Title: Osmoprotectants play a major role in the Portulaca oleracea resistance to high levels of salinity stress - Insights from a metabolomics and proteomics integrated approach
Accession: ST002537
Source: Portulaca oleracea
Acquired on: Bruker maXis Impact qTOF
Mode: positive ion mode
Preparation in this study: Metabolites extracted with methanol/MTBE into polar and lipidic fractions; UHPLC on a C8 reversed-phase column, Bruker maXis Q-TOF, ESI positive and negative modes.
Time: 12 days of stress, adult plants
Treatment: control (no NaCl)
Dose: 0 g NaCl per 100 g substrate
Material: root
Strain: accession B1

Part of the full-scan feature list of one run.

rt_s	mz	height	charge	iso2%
5	310.2	1.5e4	1	20
5	680.5	1.3e4	1	17
5	550.6	1.3e4	-	-
5	564.4	8.9e3	1	-
5	740.6	8.8e3	-	-
5	626.7	7.6e3	1	-
5	363.3	7.1e3	-	-
5	285.2	5.7e3	1	-
5	1308.0	5.3e3	1	-
5	320.3	4.6e3	-	-
5	313.3	4.5e3	1	-
5	299.2	4.2e3	1	-
5	301.2	4.2e3	-	-
5	784.6	4.2e3	1	-
5	494.6	4.2e3	-	-
5	298.2	4.0e3	-	-
5	599.6	3.7e3	-	-
5	738.5	3.3e3	1	-
5	311.2	3.1e3	-	-
5	326.3	3.1e3	-	-
5	292.2	3.1e3	-	-
5	388.4	3.0e3	-	-
5	546.4	2.7e3	-	-
6	322.0	3.1e5	1	2
6	293.2	1.2e5	1	9
6	323.1	1.9e4	1	21
6	696.5	1.3e4	1	19
6	299.2	1.1e4	1	-
6	354.3	9.1e3	1	-
6	650.5	7.1e3	-	-
6	606.5	6.6e3	1	-
6	694.5	5.9e3	1	-
6	297.2	5.7e3	1	-
6	285.2	4.7e3	-	-
6	323.3	4.5e3	1	23
6	523.6	4.3e3	-	-
6	298.3	4.0e3	-	-
6	292.2	4.0e3	-	-
6	341.3	3.6e3	-	-
6	315.1	3.6e3	-	-
6	562.4	3.4e3	1	-
6	327.2	3.4e3	-	-
6	370.2	3.2e3	-	-
6	326.3	3.1e3	-	-
6	290.1	3.1e3	-	-
6	300.2	2.8e3	-	-
6	590.4	2.8e3	-	-
6	352.9	2.7e3	-	-
6	328.3	2.7e3	-	-
6	430.9	5.4e4	1	-
6	446.9	1.1e4	-	-
6	838.8	8.8e3	-	-
6	566.9	7.7e3	-	-
6	702.9	7.0e3	-	-
6	974.8	6.1e3	-	-
6	329.3	5.1e3	-	-
6	1110.8	3.9e3	-	-
6	854.8	3.9e3	-	-
7	922.0	4.5e5	1	3
7	293.3	9.1e4	-	-
7	321.3	8.9e4	-	-
7	335.3	8.7e4	-	-
7	349.3	2.5e4	1	-
7	289.3	1.7e4	1	-
7	347.3	1.4e4	-	-
7	315.3	1.3e4	1	-
7	361.3	1.3e4	-	-
7	317.3	1.2e4	-	-
7	305.3	1.0e4	-	-
7	343.3	5.6e3	1	-
7	359.3	5.4e3	-	-
7	405.4	4.6e3	-	-
7	403.4	4.6e3	-	-
7	345.3	4.4e3	-	-
7	304.3	4.4e3	-	-
7	371.3	4.3e3	-	-
7	379.4	3.7e3	-	-
7	389.4	3.6e3	-	-
7	357.3	3.6e3	1	-
7	407.4	3.1e3	-	-
7	285.2	3.0e3	-	-
7	309.3	2.8e3	-	-
7	295.3	5.9e4	1	-
7	1224.0	1.3e4	-	-
7	1194.8	4.2e3	1	-
8	622.0	5.7e5	1	-
8	922.0	4.8e5	1	3
8	1522.0	1.5e5	1	5
8	922.3	4.3e3	-	-
8	660.0	3.4e3	-	-
9	321.3	4.9e3	-	-
9	293.2	4.5e3	-	-
9	960.0	4.6e3	1	-
9	1559.9	4.4e3	1	-
9	1259.9	3.5e3	1	-
13	295.3	3.5e3	-	-
14	294.9	4.2e3	-	-
14	338.3	3.0e3	1	-
16	1522.0	8.6e3	1	-
21	489.8	2.6e3	-	-
22	307.2	3.0e3	-	-
23	294.9	4.3e3	-	-
27	429.2	5.5e3	-	-
28	295.3	3.2e3	-	-
31	469.3	2.6e3	-	-
31	622.0	8.9e3	-	-
33	295.3	2.7e3	-	-
33	294.9	4.0e3	-	-
33	288.9	3.6e3	-	-
38	294.9	3.8e3	-	-
39	413.3	9.7e3	-	-
39	295.0	4.4e3	-	-
45	414.3	2.6e3	-	-
46	371.3	2.7e3	-	-
49	622.0	9.4e3	-	-
49	1222.0	6.5e3	-	-
49	1522.0	3.8e3	-	-
55	318.1	1.5e4	-	-
55	348.1	4.9e4	1	5
55	436.1	1.1e4	1	9
55	300.1	7.3e3	1	29
55	302.1	4.3e3	-	-
55	420.1	3.2e3	-	-
55	433.1	2.7e3	-	-
56	316.1	1.5e4	1	-
56	330.1	9.8e3	1	-
56	413.3	7.1e3	-	-
56	498.2	6.1e3	1	-
56	365.1	9.8e4	1	4
56	433.2	5.8e3	1	-
56	332.1	5.4e3	1	-
56	429.2	4.8e3	1	-
57	339.1	1.1e4	1	16
57	431.1	7.8e3	1	-
57	334.1	3.0e3	-	-
57	463.1	2.9e3	1	-
57	647.2	2.8e3	1	-
57	381.1	2.3e4	1	14
57	300.1	6.4e3	-	-
57	355.1	5.1e3	1	-
57	625.3	3.2e3	1	-
57	663.2	2.8e3	1	-
57	360.1	2.8e3	-	-
58	286.1	5.2e4	1	4
58	514.2	6.6e3	1	-
58	447.1	2.9e3	1	-
58	542.2	7.0e3	1	-
59	326.2	9.3e3	1	-
59	323.1	6.0e3	1	-
59	314.1	2.7e3	-	-
59	325.1	5.6e3	1	-
59	383.1	4.0e3	1	18
59	391.3	3.3e3	-	-
59	353.1	2.9e3	1	-
60	325.1	3.4e3	-	-
60	469.3	2.7e3	-	-
61	361.1	2.6e3	-	-
61	287.1	6.7e3	-	-
67	323.1	2.7e3	-	-
67	287.2	2.6e3	-	-
68	294.9	3.2e3	-	-
70	622.0	6.0e3	-	-
74	285.3	3.9e3	-	-
74	298.3	4.0e3	1	-
74	294.9	2.9e3	-	-
75	295.0	3.5e3	-	-
82	622.0	5.3e3	-	-
82	371.3	2.9e3	-	-
84	294.9	3.8e3	-	-
84	323.1	3.0e3	-	-
85	622.0	5.0e3	-	-
89	622.0	5.4e3	-	-
89	294.9	3.1e3	-	-
93	286.1	5.5e3	-	-
95	353.3	3.8e3	-	-
97	304.3	4.0e3	-	-
98	286.1	4.3e3	-	-
101	286.1	4.1e3	-	-
102	294.9	3.5e3	-	-
102	934.6	3.1e3	1	-
103	286.1	3.9e3	-	-
107	294.9	3.4e3	-	-
109	323.1	3.0e3	-	-
111	381.3	2.9e3	-	-
112	286.1	3.0e3	-	-
115	294.9	3.8e3	-	-
116	286.1	3.2e3	-	-
118	371.3	3.0e3	-	-
120	307.2	2.6e3	-	-
122	413.3	2.2e4	1	-
122	429.2	1.5e4	1	18
122	391.3	1.5e4	1	-
123	371.3	4.2e3	-	-
123	286.1	2.6e3	-	-
124	323.1	3.0e3	-	-
125	954.6	3.0e3	1	-
125	371.3	4.0e3	1	-
125	959.6	3.7e3	-	-
127	294.9	2.8e3	-	-
128	585.4	5.9e3	-	-
128	286.1	2.7e3	-	-
130	294.9	3.4e3	-	-
131	712.5	6.5e3	1	14
134	339.3	1.3e4	-	-
135	360.3	1.5e4	1	5
135	338.3	6.9e4	1	4
135	376.3	7.0e3	-	-
135	294.9	3.1e3	-	-
136	321.3	4.8e3	1	-
138	568.4	3.6e3	-	-
138	307.2	2.7e3	-	-
139	961.6	3.4e3	1	29
141	852.6	3.3e3	1	-
141	309.3	2.7e3	1	-
142	622.0	3.7e3	-	-
142	294.9	2.6e3	-	-
142	835.5	3.2e3	1	-
143	309.3	3.5e3	-	-
143	323.1	2.9e3	-	-
143	419.3	2.8e3	-	-
144	688.5	4.7e3	-	-
147	719.5	2.6e3	1	-
148	714.5	1.1e4	1	-
149	323.1	2.8e3	-	-
150	792.6	4.2e3	1	-
150	288.9	3.7e3	-	-
150	813.5	3.3e3	1	-
150	797.5	6.7e3	1	22
154	738.5	3.4e3	1	-
154	427.4	4.3e3	1	-
154	937.6	3.6e3	1	-
155	395.4	3.8e3	-	-
157	958.6	3.7e3	1	-
158	963.6	5.1e3	1	24
158	323.1	3.1e3	1	-
158	294.9	2.9e3	-	-
158	301.1	2.7e3	-	-
159	395.4	1.5e4	-	-
159	383.4	1.3e4	-	-
159	614.4	5.5e3	-	-
159	307.2	3.0e3	-	-
160	593.5	3.2e3	1	-
161	597.4	2.2e4	1	-
161	395.4	1.8e4	1	8
161	613.4	1.3e4	-	-
161	580.5	6.5e3	1	-
161	615.4	3.2e3	-	-
162	592.5	7.6e3	-	-
162	585.4	2.0e4	1	12
163	383.4	1.9e4	1	6
163	601.4	1.4e4	1	15
163	575.5	4.1e3	1	-
163	717.4	2.8e3	-	-
164	690.5	1.8e4	1	11
164	695.5	3.9e3	1	21
165	780.6	1.3e4	-	-
165	673.5	3.3e3	-	-
165	622.0	4.3e3	-	-
166	780.6	1.5e4	1	14
167	1194.8	4.6e3	1	-
167	427.4	2.9e3	1	-
168	311.3	3.1e3	1	-
170	397.4	4.5e3	-	-
170	716.5	2.7e3	1	-
170	816.5	2.9e3	1	-
171	622.0	3.2e3	-	-
171	799.5	8.3e3	1	-
171	794.6	4.9e3	1	23
171	323.1	2.7e3	-	-
172	815.5	3.7e3	-	-
173	397.4	3.4e4	-	-
173	615.4	2.3e4	-	-
173	617.4	3.7e3	1	-
173	409.4	2.8e3	-	-
173	600.4	1.5e4	1	-
174	465.3	3.3e3	-	-
174	449.4	3.4e3	1	-
175	940.6	7.5e3	1	11
175	616.4	1.0e4	-	-
176	397.4	4.0e4	1	6
176	594.5	1.4e4	1	-
176	599.4	4.3e4	-	-
176	934.6	1.2e4	1	19
176	1175.9	5.5e3	1	-
177	939.6	1.4e4	-	-
177	429.4	1.9e4	-	-
178	305.1	5.3e3	-	-
179	425.3	5.5e3	1	-
180	429.4	2.1e4	1	-
180	415.4	5.2e3	-	-
181	585.4	5.4e3	-	-
181	294.9	4.3e3	-	-
181	429.4	2.5e4	1	-
181	469.4	1.0e4	1	7
181	485.3	6.1e3	-	-
183	714.5	2.6e3	1	-
183	427.4	1.2e4	1	-
186	784.6	3.3e3	-	-
186	756.6	1.9e4	1	19
186	740.5	3.7e3	1	23
186	371.3	2.6e3	-	-
189	783.6	1.8e4	1	7
189	294.9	3.1e3	-	-
191	782.6	3.2e4	-	-
194	294.9	3.4e3	-	-
196	817.5	3.3e3	1	29
196	801.5	6.6e3	1	20
196	796.6	3.4e3	1	-
197	429.4	3.8e3	-	-
198	323.1	2.8e3	1	-
201	294.9	3.3e3	-	-
202	485.3	3.0e3	-	-
203	371.3	2.8e3	-	-
204	718.5	2.7e3	1	-
209	760.6	5.1e3	1	-
210	716.5	1.0e4	1	-
210	427.5	7.7e3	-	-
211	465.4	2.6e3	1	-
211	294.9	2.9e3	-	-
213	371.3	3.0e3	-	-
214	427.5	8.6e3	1	-
214	449.4	3.0e3	1	-
215	758.6	7.7e4	1	15
215	780.6	5.4e3	1	-
216	323.1	3.1e3	-	-
217	1222.0	4.8e3	-	-
217	622.0	4.5e3	-	-
217	1522.0	3.3e3	-	-
218	922.0	5.2e3	-	-
219	777.5	3.5e3	-	-
220	967.6	3.3e3	1	27
222	371.3	2.9e3	-	-
222	784.6	9.7e3	1	-
225	622.0	3.4e3	-	-
225	294.9	3.1e3	1	-
227	323.1	2.7e3	-	-
229	294.9	2.9e3	-	-
230	585.4	6.3e3	-	-
230	371.3	2.7e3	-	-
234	323.1	2.6e3	-	-
236	429.4	8.1e3	-	-
236	294.9	3.2e3	-	-
239	371.3	2.9e3	-	-
239	431.4	7.0e3	-	-
239	468.3	3.5e3	-	-
240	429.4	7.5e3	-	-
240	430.4	7.6e3	-	-
245	838.6	3.9e3	1	25
246	653.5	3.5e3	1	-
246	323.1	2.7e3	-	-
246	307.2	2.9e3	-	-
250	594.5	3.0e3	-	-
251	489.4	7.0e3	1	-
251	622.0	3.8e3	-	-
251	511.4	3.2e3	1	-
253	760.6	1.2e4	1	-
254	323.1	3.8e3	-	-
254	294.9	3.0e3	-	-
255	465.5	3.4e3	1	-
256	537.5	3.2e3	-	-
256	294.9	3.1e3	1	-
260	371.3	3.0e3	-	-
261	294.9	3.4e3	-	-
262	507.5	3.1e3	1	-
262	453.5	4.8e3	-	-
264	453.5	4.0e3	-	-
264	455.5	3.9e3	-	-
266	455.5	8.6e3	-	-
268	786.6	1.2e4	1	-
268	455.5	9.0e3	-	-
270	685.4	4.7e3	-	-
272	455.5	1.1e4	1	-
272	477.5	3.4e3	1	-
274	371.3	2.7e3	-	-
274	680.5	1.6e4	1	15
275	663.5	3.6e4	1	14
275	701.4	9.2e3	1	25
275	685.4	7.2e3	1	19
275	294.9	3.3e3	-	-
275	629.5	3.2e3	1	-
277	701.4	6.2e3	-	-
279	371.3	2.9e3	-	-
279	613.5	2.9e3	1	-
281	622.0	3.4e3	-	-
282	294.9	3.5e3	-	-
282	634.5	3.7e3	-	-
283	655.5	5.4e3	1	-
284	639.5	4.4e3	-	-
285	294.9	2.7e3	-	-
288	323.1	2.8e3	-	-
290	762.6	5.9e4	1	-
291	294.9	3.2e3	-	-
293	762.6	1.7e5	1	-
295	762.6	2.7e5	-	-
296	765.6	7.0e3	1	-
296	323.1	2.9e3	-	-
296	371.3	2.8e3	-	-
297	762.6	3.5e5	1	11
298	762.6	3.8e5	1	11
298	867.7	3.6e3	-	-
